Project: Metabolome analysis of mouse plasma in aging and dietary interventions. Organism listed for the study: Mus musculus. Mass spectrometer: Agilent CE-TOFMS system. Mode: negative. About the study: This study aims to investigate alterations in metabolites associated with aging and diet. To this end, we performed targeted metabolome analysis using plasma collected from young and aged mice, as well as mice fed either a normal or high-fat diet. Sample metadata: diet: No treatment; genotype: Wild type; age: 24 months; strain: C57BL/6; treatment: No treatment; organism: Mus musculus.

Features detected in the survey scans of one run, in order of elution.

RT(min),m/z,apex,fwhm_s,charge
22.93,92.409,2.1e3,5,-
22.93,121.523,1.9e3,3,-
22.94,58.732,4.5e3,5,-
22.94,62.028,2.6e3,5,-
22.95,60.167,7.3e3,25,-
22.95,118.249,2.2e3,6,-
22.97,92.510,1.6e3,4,-
22.98,60.257,5.9e3,7,-
22.98,60.374,5.0e3,7,-
22.98,60.937,2.6e3,7,-
22.99,120.799,3.0e3,5,-
22.99,118.168,2.1e3,5,-
22.99,194.988,1.7e3,13,-
23.00,60.873,2.8e3,3,-
23.00,118.099,2.1e3,8,-
23.00,61.533,1.9e3,4,-
23.00,91.036,1.6e3,5,-
23.01,119.809,9.7e3,3,-
23.01,155.001,1.5e3,6,-
23.04,59.955,7.9e3,9,-
23.04,58.812,4.6e3,8,-
23.04,58.665,4.2e3,7,-
23.04,62.095,1.4e3,6,-
23.05,120.371,5.1e3,6,-
23.05,121.805,1.5e3,5,-
23.07,60.357,5.0e3,6,-
23.07,62.029,2.4e3,5,-
23.07,61.446,2.0e3,3,-
23.08,61.091,3.1e3,6,-
23.08,61.318,2.2e3,7,-
23.09,120.276,5.7e3,5,-
23.09,60.542,4.0e3,7,-
23.09,120.972,2.7e3,7,-
23.09,118.642,2.1e3,9,-
23.09,61.387,2.0e3,4,-
23.10,118.693,1.8e3,5,-
23.11,92.146,8.2e3,7,-
23.11,59.928,8.1e3,9,-
23.11,92.192,3.8e3,5,-
23.12,119.868,8.7e3,6,-
23.13,119.976,7.2e3,7,-
23.13,60.619,3.9e3,6,-
23.14,61.455,2.0e3,5,-
23.14,121.959,1.4e3,7,-
23.14,155.001,1.4e3,5,-
23.15,58.670,4.2e3,5,-
23.17,120.250,6.4e3,5,-
23.17,118.788,1.8e3,5,-
23.18,58.902,4.2e3,5,-
23.18,92.220,3.6e3,6,-
23.18,155.005,1.6e3,9,-
23.18,137.044,1.5e3,7,-
23.19,61.519,2.0e3,6,-
23.19,106.018,1.6e3,8,-
23.20,60.827,2.9e3,12,-
23.20,118.928,1.9e3,5,-
23.21,122.038,3.0e3,5,-
23.21,118.693,1.7e3,7,-
23.22,61.930,1.4e3,7,-
23.23,60.275,5.8e3,3,-
23.24,120.244,6.0e3,11,-
23.24,60.755,3.0e3,5,-
23.25,62.025,2.3e3,4,-
23.25,118.124,2.1e3,7,-
23.25,194.984,1.4e3,7,-
23.27,92.133,8.2e3,17,-
23.27,120.282,6.0e3,7,-
23.27,92.163,4.1e3,5,-
23.27,96.970,1.5e3,10,-
23.28,61.141,2.7e3,4,-
23.28,121.254,2.5e3,5,-
23.28,123.995,2.1e3,12,-
23.29,120.870,2.8e3,8,-
23.31,121.773,1.7e3,5,-
23.32,60.809,3.1e3,5,-
23.35,61.701,1.5e3,7,-
23.38,134.044,2.6e3,135,-
23.39,120.320,5.5e3,7,-
23.39,58.517,2.9e3,9,-
23.39,118.592,1.9e3,7,-
23.40,121.407,2.1e3,7,-
23.42,121.721,1.7e3,4,-
23.44,59.955,7.8e3,6,-
23.44,118.281,2.1e3,5,-
23.46,121.459,2.1e3,5,-
23.47,60.207,6.7e3,8,-
23.48,60.895,2.8e3,5,-
23.48,118.813,1.8e3,6,-
23.48,96.970,1.7e3,32,-
23.49,60.167,7.2e3,17,-
23.49,120.301,5.7e3,6,-
23.49,682.022,2.1e3,104,-
23.49,118.928,1.8e3,6,-
23.50,119.817,9.1e3,7,-
23.50,58.911,4.3e3,7,-
23.50,118.896,1.6e3,5,-
23.50,696.028,1.4e3,50,-
23.52,60.565,3.7e3,8,-
23.52,92.275,2.8e3,6,-
23.52,61.200,2.6e3,5,-
23.52,194.985,1.6e3,24,-
23.52,121.844,1.6e3,7,-
23.52,61.816,1.5e3,8,-
23.53,121.446,2.0e3,11,-
23.53,118.972,1.9e3,11,-
23.53,61.592,1.7e3,5,-
23.54,61.091,3.3e3,15,-
23.54,118.433,2.1e3,6,-
23.56,60.149,7.5e3,9,-
23.56,61.875,1.5e3,6,-
23.57,60.914,2.7e3,6,-
23.57,120.985,2.7e3,5,-
23.57,118.338,2.1e3,7,-
23.57,155.000,1.5e3,13,-
23.58,61.113,3.0e3,8,-
23.58,121.331,2.3e3,5,-
23.59,61.246,2.3e3,5,-
23.59,61.619,1.9e3,8,-
23.59,121.728,1.6e3,5,-
23.60,120.691,3.5e3,4,-
23.61,123.991,2.1e3,12,-
23.61,121.382,2.1e3,5,-
23.61,61.588,1.7e3,6,-
23.61,121.792,1.5e3,6,-
23.62,60.131,8.9e3,5,-
23.62,120.537,4.1e3,5,-
23.63,60.388,4.7e3,6,-
23.63,61.701,1.6e3,7,-
23.64,61.482,1.8e3,4,-
23.66,121.254,2.4e3,8,-
23.66,121.292,2.3e3,6,-
23.66,121.408,2.1e3,4,-
23.67,120.972,2.6e3,5,-
23.67,61.328,2.0e3,4,-
23.68,58.777,4.5e3,7,-
23.68,92.292,2.7e3,5,-
23.69,60.122,9.0e3,6,-
23.70,118.301,2.2e3,7,-
23.70,118.985,1.9e3,5,-
23.71,58.746,4.3e3,3,-
23.71,58.705,4.3e3,5,-
23.71,120.793,3.2e3,7,-
23.71,118.959,1.8e3,7,-
23.71,112.988,1.7e3,315,-
23.72,118.928,2.0e3,5,-
23.72,144.992,1.6e3,51,-
23.73,60.805,3.2e3,9,-
23.74,59.942,7.9e3,9,-
23.74,120.244,6.3e3,11,-
23.74,118.522,2.0e3,5,-
23.74,61.848,1.5e3,7,-
23.76,119.963,7.1e3,6,-
23.76,60.167,7.1e3,5,-
23.76,137.049,1.6e3,10,-
23.76,61.875,1.5e3,7,-
23.77,92.147,8.1e3,3,-
23.77,60.941,2.6e3,7,-
23.77,121.651,1.7e3,7,-
23.78,91.035,1.4e3,7,-
23.79,60.565,3.9e3,8,-
23.79,120.601,3.8e3,7,-
23.79,106.022,1.8e3,7,-
23.80,60.964,2.6e3,7,-
23.80,123.991,1.9e3,10,-
23.80,61.537,1.9e3,4,-
23.80,77.024,1.8e3,3,-
23.82,119.970,7.4e3,3,-
23.82,61.766,1.6e3,6,-
23.84,118.959,1.7e3,5,-
23.84,61.866,1.4e3,5,-
23.86,59.861,8.9e3,5,-
23.86,60.778,3.1e3,8,-
23.86,121.472,1.8e3,6,-
23.87,118.067,2.2e3,4,-
23.87,123.994,2.1e3,8,-
23.88,119.797,1.1e4,5,-
23.88,60.167,7.2e3,8,-
23.88,121.536,1.9e3,11,-
23.88,61.546,1.8e3,7,-
23.88,155.001,1.5e3,12,-
23.89,59.744,1.2e4,8,-
23.89,61.109,2.8e3,5,-
23.90,120.269,6.1e3,4,-
23.90,60.791,3.0e3,6,-
23.91,121.510,1.9e3,3,-
23.91,194.984,1.4e3,5,-
23.92,119.867,8.8e3,5,-
23.93,60.565,3.8e3,10,-
23.93,60.728,3.2e3,5,-
23.95,61.355,2.1e3,3,-
23.96,118.325,2.1e3,6,-
23.97,137.044,1.4e3,5,-
23.98,92.163,4.3e3,5,-
23.98,62.164,1.4e3,5,-
24.00,120.174,8.2e3,7,-
24.00,120.921,2.8e3,5,-
24.00,61.328,2.2e3,4,-
24.00,121.459,2.0e3,7,-
24.01,121.394,2.2e3,6,-
24.02,59.780,1.1e4,7,-
24.02,123.990,2.1e3,11,-
24.02,121.613,1.7e3,5,-
24.02,73.030,1.5e3,178,-
24.03,92.148,8.6e3,9,-
24.03,92.493,1.7e3,7,-
24.06,96.970,1.4e3,12,-
24.07,60.167,7.1e3,7,-
24.07,696.026,1.5e3,44,-
24.09,61.610,1.7e3,9,-
24.09,194.988,1.6e3,4,-
24.10,60.492,4.3e3,7,-
24.10,61.091,3.3e3,6,-
24.10,121.343,2.1e3,5,-
24.11,92.192,3.8e3,26,-
24.11,61.346,2.1e3,4,-
24.11,61.510,1.8e3,6,-
24.12,120.441,4.8e3,5,-
24.12,61.391,2.0e3,7,-
24.12,61.784,1.5e3,13,-
24.13,91.036,1.7e3,4,-
24.13,77.024,1.7e3,19,-
24.15,61.145,2.7e3,7,-
24.16,137.044,1.7e3,12,-
24.17,60.465,4.3e3,4,-
24.17,155.000,1.5e3,6,-
24.18,61.958,1.4e3,5,-
24.20,60.230,6.2e3,7,-
24.20,121.331,2.1e3,7,-
24.20,118.655,1.9e3,7,-
24.22,58.719,4.2e3,5,-
24.22,120.985,2.6e3,5,-
24.22,118.011,1.9e3,5,-
24.23,58.938,4.7e3,9,-
24.23,61.182,2.4e3,7,-
24.23,92.381,2.3e3,9,-
24.23,121.850,1.5e3,5,-
24.25,60.121,9.6e3,16,-
24.25,119.849,8.6e3,5,-
24.25,60.149,7.4e3,9,-
24.25,61.090,3.3e3,9,-
24.26,682.016,2.0e3,10,-
24.27,194.984,1.7e3,27,-
24.29,58.968,4.7e3,7,-
24.29,118.199,2.1e3,5,-
24.30,89.023,1.5e3,49,-
24.30,121.959,1.4e3,5,-
24.31,120.550,4.0e3,4,-
24.31,123.990,2.1e3,3,-
24.32,120.174,8.2e3,11,-
24.32,60.854,3.0e3,5,-
24.32,61.172,2.7e3,7,-
24.32,134.048,1.9e3,5,-
24.32,137.048,1.6e3,29,-
24.33,92.286,2.7e3,6,-
24.33,121.709,1.7e3,8,-
24.35,119.989,6.7e3,3,-
24.35,155.005,1.5e3,12,-
24.36,60.356,5.0e3,5,-
24.36,120.799,3.0e3,5,-
24.36,121.600,1.7e3,5,-
24.37,118.636,1.9e3,7,-
24.38,58.745,4.5e3,5,-
24.38,118.224,2.1e3,4,-
24.38,682.026,2.1e3,7,-
24.39,60.827,3.1e3,6,-
24.39,121.330,2.2e3,6,-
24.40,121.407,2.1e3,5,-
24.41,60.429,4.5e3,3,-
24.41,118.579,1.9e3,5,-
24.42,61.775,1.5e3,6,-
24.42,121.805,1.5e3,7,-
24.42,61.875,1.5e3,5,-
24.44,59.955,7.5e3,5,-
24.44,120.767,3.0e3,5,-
24.44,118.414,2.1e3,4,-
24.44,61.437,1.9e3,7,-
24.46,58.705,4.4e3,5,-
24.46,60.664,3.5e3,5,-
24.46,118.098,2.1e3,5,-
24.46,144.996,1.5e3,3,-
24.48,60.800,3.1e3,9,-
24.48,62.025,2.5e3,5,-
24.48,61.674,1.6e3,7,-
24.48,92.572,1.4e3,7,-
24.49,60.113,9.1e3,6,-
24.50,118.515,1.9e3,3,-
24.50,682.022,1.9e3,13,-
24.50,121.702,1.6e3,6,-
24.51,60.167,7.2e3,9,-
24.51,121.163,2.9e3,9,-
24.51,118.060,2.0e3,5,-
24.52,92.192,3.8e3,15,-
24.52,75.980,2.1e3,108,-
24.52,118.655,2.0e3,7,-
24.54,60.918,2.7e3,4,-
24.54,118.635,1.9e3,7,-
24.54,144.992,1.5e3,5,-
24.55,120.269,5.9e3,7,-
24.55,61.090,3.3e3,9,-
24.55,120.927,2.7e3,4,-
24.55,61.195,2.6e3,8,-
24.55,96.970,1.6e3,38,-
24.56,106.022,1.8e3,32,-
24.57,96.974,1.5e3,13,-
24.58,60.447,4.4e3,7,-
24.58,696.026,1.5e3,27,-
24.59,58.790,4.4e3,6,-
24.60,92.134,7.9e3,8,-
24.60,118.616,1.8e3,5,-
24.61,92.499,1.6e3,6,-
24.62,61.756,1.6e3,6,-
24.64,61.368,2.1e3,11,-
24.64,118.858,1.6e3,7,-
24.65,92.148,7.7e3,8,-
24.66,120.614,3.7e3,5,-
24.66,60.655,3.4e3,6,-
24.67,123.990,2.1e3,33,-
24.67,118.705,1.9e3,9,-
24.68,119.931,7.7e3,3,-
24.68,61.925,1.5e3,5,-
24.69,120.550,4.1e3,5,-
24.69,118.490,2.0e3,5,-
24.70,121.734,1.7e3,4,-
24.71,61.255,2.3e3,3,-
24.71,121.459,2.0e3,7,-
24.71,92.471,1.8e3,5,-
24.71,121.940,1.4e3,6,-
24.72,60.864,2.9e3,9,-
24.72,121.266,2.3e3,10,-
24.72,118.136,2.2e3,8,-
24.75,120.755,3.1e3,5,-
24.76,60.556,3.9e3,6,-
24.76,89.024,1.5e3,37,-
24.77,92.134,8.1e3,9,-
24.77,59.941,7.9e3,5,-
24.77,58.670,4.1e3,6,-
24.78,121.433,2.0e3,5,-
24.80,120.729,3.4e3,5,-
24.80,61.145,2.8e3,7,-
24.80,62.029,2.5e3,5,-
24.80,121.491,1.9e3,12,-
24.80,121.613,1.8e3,3,-
24.82,61.209,2.5e3,5,-
24.82,92.376,2.4e3,7,-
24.82,155.005,1.6e3,15,-
24.82,137.044,1.4e3,7,-
24.84,60.234,6.3e3,4,-
24.84,61.127,2.8e3,5,-
24.84,118.928,1.9e3,7,-
24.85,60.207,6.4e3,6,-
24.85,120.869,2.8e3,3,-
24.85,61.236,2.3e3,3,-
24.85,61.519,1.8e3,6,-
24.85,194.985,1.8e3,17,-
24.86,60.275,5.6e3,5,-
24.86,118.471,1.9e3,6,-
24.88,58.741,4.2e3,5,-
24.88,61.483,1.9e3,8,-
24.90,60.185,7.2e3,16,-
24.90,61.090,3.5e3,13,-
24.90,96.974,1.4e3,9,-
24.91,59.914,8.3e3,4,-
24.91,60.167,7.1e3,11,-
24.94,96.970,1.6e3,15,-
24.95,119.772,1.0e4,9,-
24.95,73.030,1.4e3,25,-
24.97,58.830,4.7e3,9,-
24.97,61.455,2.0e3,9,-
24.98,120.204,7.7e3,5,-
24.99,120.191,8.4e3,6,-
25.00,60.130,9.1e3,5,-
25.00,60.515,4.4e3,3,-
25.00,61.674,1.6e3,5,-
25.01,155.000,1.4e3,13,-
25.03,120.327,5.4e3,8,-
25.03,58.938,4.6e3,8,-
25.05,118.845,1.7e3,6,-
25.05,137.044,1.5e3,12,-
25.06,121.189,2.7e3,7,-
25.06,118.756,2.0e3,6,-
25.07,60.121,9.5e3,7,-
25.07,61.323,2.1e3,6,-
25.07,121.548,1.9e3,5,-
25.07,123.994,1.8e3,7,-
25.08,59.950,7.9e3,11,-
25.08,92.342,2.3e3,5,-
25.08,118.287,2.3e3,11,-
25.08,194.989,1.6e3,29,-
25.09,60.505,4.2e3,5,-
25.10,120.588,3.8e3,6,-
25.11,120.626,3.5e3,4,-
25.11,118.319,2.2e3,3,-
25.13,120.174,8.0e3,11,-
25.13,180.088,1.6e3,652,-
25.14,696.025,1.4e3,9,-
25.15,58.776,4.7e3,5,-
25.15,61.628,1.7e3,11,-
25.16,60.153,7.7e3,4,-
25.16,120.831,3.0e3,4,-
25.16,61.363,2.1e3,7,-
